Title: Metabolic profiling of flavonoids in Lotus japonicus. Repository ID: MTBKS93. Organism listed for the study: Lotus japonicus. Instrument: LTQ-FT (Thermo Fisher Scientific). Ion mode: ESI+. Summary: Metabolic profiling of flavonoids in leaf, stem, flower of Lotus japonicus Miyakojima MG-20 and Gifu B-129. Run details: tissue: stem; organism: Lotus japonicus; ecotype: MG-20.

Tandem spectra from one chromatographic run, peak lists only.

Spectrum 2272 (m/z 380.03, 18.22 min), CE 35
309.96 ... 17 | 311.00 ... 43 | 311.98 ... 100 | 312.97 ... 14

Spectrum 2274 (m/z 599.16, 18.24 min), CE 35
311.10 ... 100

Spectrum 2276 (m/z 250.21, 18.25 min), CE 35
101.08 ... 5 | 115.02 ... 32 | 117.04 ... 11 | 172.99 ... 100 | 173.97 ... 10 | 174.95 ... 8 | 231.01 ... 4

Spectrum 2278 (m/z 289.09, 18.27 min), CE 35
127.01 ... 100 | 128.02 ... 4

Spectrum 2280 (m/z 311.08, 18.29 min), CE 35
130.93 ... 5 | 148.98 ... 72 | 149.85 ... 5 | 185.01 ... 100 | 186.12 ... 6 | 245.40 ... 3 | 247.13 ... 3 | 254.26 ... 5 | 281.91 ... 4

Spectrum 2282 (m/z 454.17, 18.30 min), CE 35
288.96 ... 100 | 308.32 ... 15

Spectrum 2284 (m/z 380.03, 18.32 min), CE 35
309.97 ... 15 | 310.96 ... 42 | 311.93 ... 100 | 312.91 ... 14

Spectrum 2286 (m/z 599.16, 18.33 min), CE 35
311.07 ... 100

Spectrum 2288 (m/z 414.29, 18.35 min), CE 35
166.07 ... 25 | 173.02 ... 8 | 248.98 ... 100 | 250.06 ... 4

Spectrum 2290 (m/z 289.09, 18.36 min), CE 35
127.06 ... 100 | 128.15 ... 5

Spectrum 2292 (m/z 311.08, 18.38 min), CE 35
113.03 ... 3 | 130.83 ... 4 | 149.00 ... 80 | 150.02 ... 4 | 176.94 ... 3 | 185.04 ... 100 | 186.13 ... 5 | 202.10 ... 3 | 204.13 ... 7 | 244.03 ... 4 | 246.14 ... 6 | 268.10 ... 5 | 270.11 ... 7 | 282.06 ... 13 | 284.10 ... 5 | 292.63 ... 4

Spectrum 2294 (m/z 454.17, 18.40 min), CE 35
289.02 ... 100

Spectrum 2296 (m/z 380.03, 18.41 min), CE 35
309.99 ... 23 | 310.99 ... 43 | 311.97 ... 100 | 313.00 ... 12

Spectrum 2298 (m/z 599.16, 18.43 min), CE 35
311.14 ... 100

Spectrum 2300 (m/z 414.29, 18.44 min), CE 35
166.11 ... 22 | 173.08 ... 7 | 249.09 ... 100

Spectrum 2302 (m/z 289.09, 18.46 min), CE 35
127.00 ... 100 | 128.07 ... 4 | 249.05 ... 6

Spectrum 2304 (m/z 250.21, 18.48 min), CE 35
100.95 ... 5 | 115.00 ... 31 | 117.06 ... 10 | 172.96 ... 100 | 174.00 ... 10 | 175.12 ... 8 | 230.92 ... 5

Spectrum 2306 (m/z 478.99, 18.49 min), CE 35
437.98 ... 100 | 438.97 ... 14 | 455.55 ... 15

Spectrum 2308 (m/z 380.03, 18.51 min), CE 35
310.00 ... 15 | 311.02 ... 42 | 311.99 ... 100 | 313.06 ... 13

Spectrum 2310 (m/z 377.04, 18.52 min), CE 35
307.98 ... 100 | 308.97 ... 13 | 310.06 ... 88

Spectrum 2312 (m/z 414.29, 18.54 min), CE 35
166.08 ... 20 | 173.06 ... 7 | 249.05 ... 100 | 345.89 ... 3

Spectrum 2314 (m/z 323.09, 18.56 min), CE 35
146.09 ... 100 | 147.16 ... 10 | 268.23 ... 34 | 304.86 ... 48 | 305.96 ... 4

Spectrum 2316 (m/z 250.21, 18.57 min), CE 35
101.09 ... 6 | 114.99 ... 33 | 117.06 ... 13 | 172.99 ... 100 | 174.06 ... 10 | 174.97 ... 7 | 230.92 ... 3

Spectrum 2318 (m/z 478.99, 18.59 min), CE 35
438.01 ... 100 | 438.97 ... 14 | 454.81 ... 3 | 455.62 ... 13

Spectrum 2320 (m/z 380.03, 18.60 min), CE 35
309.92 ... 21 | 310.93 ... 45 | 311.93 ... 100 | 312.91 ... 11

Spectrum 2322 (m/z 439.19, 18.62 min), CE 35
166.09 ... 5 | 242.18 ... 9 | 260.15 ... 92 | 261.15 ... 5 | 317.15 ... 3 | 325.01 ... 27 | 393.13 ... 8 | 421.13 ... 14 | 422.07 ... 100 | 423.01 ... 6

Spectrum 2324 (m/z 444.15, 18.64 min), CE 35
282.15 ... 100 | 283.11 ... 8 | 305.11 ... 3 | 347.12 ... 29 | 350.67 ... 6 | 351.54 ... 4 | 363.16 ... 25 | 398.25 ... 5 | 401.78 ... 4 | 424.82 ... 3 | 427.16 ... 4

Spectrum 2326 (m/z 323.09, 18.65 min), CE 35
146.06 ... 100 | 147.09 ... 9 | 268.22 ... 27 | 304.88 ... 47 | 305.98 ... 7

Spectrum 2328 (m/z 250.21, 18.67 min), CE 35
101.03 ... 4 | 115.01 ... 33 | 116.13 ... 3 | 117.07 ... 12 | 173.00 ... 100 | 174.05 ... 10 | 175.03 ... 8 | 231.01 ... 6

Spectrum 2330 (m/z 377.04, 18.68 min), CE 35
307.97 ... 100 | 308.96 ... 14 | 309.91 ... 87

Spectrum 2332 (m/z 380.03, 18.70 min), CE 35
309.94 ... 16 | 310.94 ... 41 | 311.91 ... 100 | 313.00 ... 10

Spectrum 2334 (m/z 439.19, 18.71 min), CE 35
242.13 ... 7 | 260.08 ... 100 | 261.13 ... 4 | 324.92 ... 23 | 420.98 ... 8 | 422.07 ... 89 | 423.17 ... 6

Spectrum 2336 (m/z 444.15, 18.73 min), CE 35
231.23 ... 4 | 282.11 ... 100 | 283.15 ... 12 | 305.18 ... 4 | 347.00 ... 26 | 363.13 ... 21 | 364.24 ... 6 | 397.96 ... 3 | 399.16 ... 5 | 404.15 ... 5 | 407.08 ... 4 | 425.08 ... 4 | 433.62 ... 4

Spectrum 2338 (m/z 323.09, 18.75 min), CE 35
146.07 ... 100 | 147.08 ... 8 | 268.19 ... 26 | 304.88 ... 51 | 305.87 ... 7

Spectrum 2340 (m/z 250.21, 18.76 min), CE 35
101.03 ... 5 | 115.01 ... 28 | 117.03 ... 13 | 172.96 ... 100 | 173.98 ... 12 | 174.98 ... 6 | 230.99 ... 6

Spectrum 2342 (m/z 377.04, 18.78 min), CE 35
307.98 ... 100 | 309.15 ... 20 | 310.00 ... 80

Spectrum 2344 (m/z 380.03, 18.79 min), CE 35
309.99 ... 15 | 311.02 ... 43 | 311.98 ... 100 | 313.10 ... 10

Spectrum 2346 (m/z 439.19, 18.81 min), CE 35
163.00 ... 4 | 242.19 ... 7 | 260.12 ... 100 | 261.20 ... 4 | 324.92 ... 22 | 349.08 ... 10 | 392.76 ... 4 | 419.78 ... 5 | 420.63 ... 5 | 421.47 ... 14 | 422.11 ... 88 | 423.15 ... 10

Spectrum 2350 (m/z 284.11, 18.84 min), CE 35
123.13 ... 4 | 132.99 ... 4 | 177.30 ... 5 | 183.28 ... 3 | 184.98 ... 13 | 201.41 ... 10 | 202.40 ... 3 | 203.32 ... 3 | 213.15 ... 6 | 220.98 ... 7 | 233.31 ... 7 | 234.17 ... 10 | 237.96 ... 4 | 239.18 ... 100 | 241.19 ... 11 | 242.10 ... 9 | 243.08 ... 12 | 247.25 ... 8 | 262.62 ... 3 | 263.54 ... 5 | 265.19 ... 21 | 266.24 ... 12 | 266.94 ... 37 | 272.11 ... 4 | 275.30 ... 4

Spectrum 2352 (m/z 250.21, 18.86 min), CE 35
101.04 ... 6 | 114.92 ... 32 | 116.11 ... 3 | 117.09 ... 11 | 173.01 ... 100 | 174.03 ... 12 | 174.99 ... 6 | 230.95 ... 5

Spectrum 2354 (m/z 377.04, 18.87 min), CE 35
307.97 ... 100 | 309.26 ... 24 | 309.96 ... 76

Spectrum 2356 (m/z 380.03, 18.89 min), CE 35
309.97 ... 19 | 311.01 ... 42 | 311.96 ... 100 | 312.99 ... 12

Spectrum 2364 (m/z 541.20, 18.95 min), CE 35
282.13 ... 100 | 409.77 ... 9 | 410.73 ... 5

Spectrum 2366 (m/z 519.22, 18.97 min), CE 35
259.99 ... 100 | 270.11 ... 15 | 281.12 ... 4 | 324.55 ... 10 | 325.16 ... 14 | 325.99 ... 7 | 356.21 ... 10 | 357.09 ... 12 | 387.28 ... 4 | 388.03 ... 12 | 389.06 ... 18 | 389.96 ... 18 | 404.20 ... 4 | 420.47 ... 4 | 421.70 ... 74 | 436.90 ... 8 | 438.08 ... 7 | 439.04 ... 5 | 472.07 ... 15 | 473.08 ... 18 | 476.96 ... 12 | 478.01 ... 8 | 484.34 ... 6 | 498.69 ... 5 | 500.03 ... 18 | 501.10 ... 10 | 502.16 ... 7 | 506.15 ... 4

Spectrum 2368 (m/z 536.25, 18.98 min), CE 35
277.10 ... 55 | 281.21 ... 33 | 293.20 ... 27 | 299.11 ... 30 | 300.23 ... 20 | 302.41 ... 18 | 374.15 ... 46 | 402.77 ... 28 | 405.38 ... 77 | 406.40 ... 36 | 407.19 ... 26 | 437.40 ... 27 | 438.08 ... 38 | 439.12 ... 20 | 439.99 ... 100 | 441.26 ... 28 | 442.09 ... 21 | 453.72 ... 27 | 455.02 ... 31 | 463.31 ... 33 | 488.69 ... 44 | 492.17 ... 34 | 503.17 ... 20 | 512.41 ... 29 | 516.10 ... 22 | 517.25 ... 34 | 518.24 ... 60 | 519.08 ... 30

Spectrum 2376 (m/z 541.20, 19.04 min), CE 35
282.07 ... 100 | 409.74 ... 6

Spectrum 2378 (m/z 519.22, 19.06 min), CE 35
259.96 ... 100 | 324.96 ... 21 | 356.46 ... 7 | 420.86 ... 7 | 421.64 ... 54

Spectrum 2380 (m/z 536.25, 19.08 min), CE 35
259.56 ... 6 | 260.24 ... 21 | 277.00 ... 100 | 281.20 ... 4 | 324.25 ... 4 | 404.73 ... 5 | 405.66 ... 3 | 406.49 ... 5 | 439.96 ... 5 | 442.17 ... 5 | 517.06 ... 4 | 518.22 ... 4 | 518.98 ... 6

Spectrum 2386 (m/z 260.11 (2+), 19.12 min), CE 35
85.10 ... 9 | 97.05 ... 8 | 98.14 ... 6 | 122.03 ... 58 | 123.06 ... 3 | 125.98 ... 5 | 127.16 ... 7 | 140.10 ... 100 | 141.18 ... 6 | 143.99 ... 11 | 144.96 ... 15 | 162.29 ... 6 | 163.01 ... 7 | 164.21 ... 4 | 182.13 ... 10 | 212.01 ... 4 | 224.23 ... 9 | 242.03 ... 27 | 243.01 ... 3

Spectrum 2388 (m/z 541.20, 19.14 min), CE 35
282.12 ... 100 | 409.27 ... 4

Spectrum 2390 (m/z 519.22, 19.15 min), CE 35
259.95 ... 100 | 324.92 ... 15 | 356.49 ... 8 | 421.60 ... 55
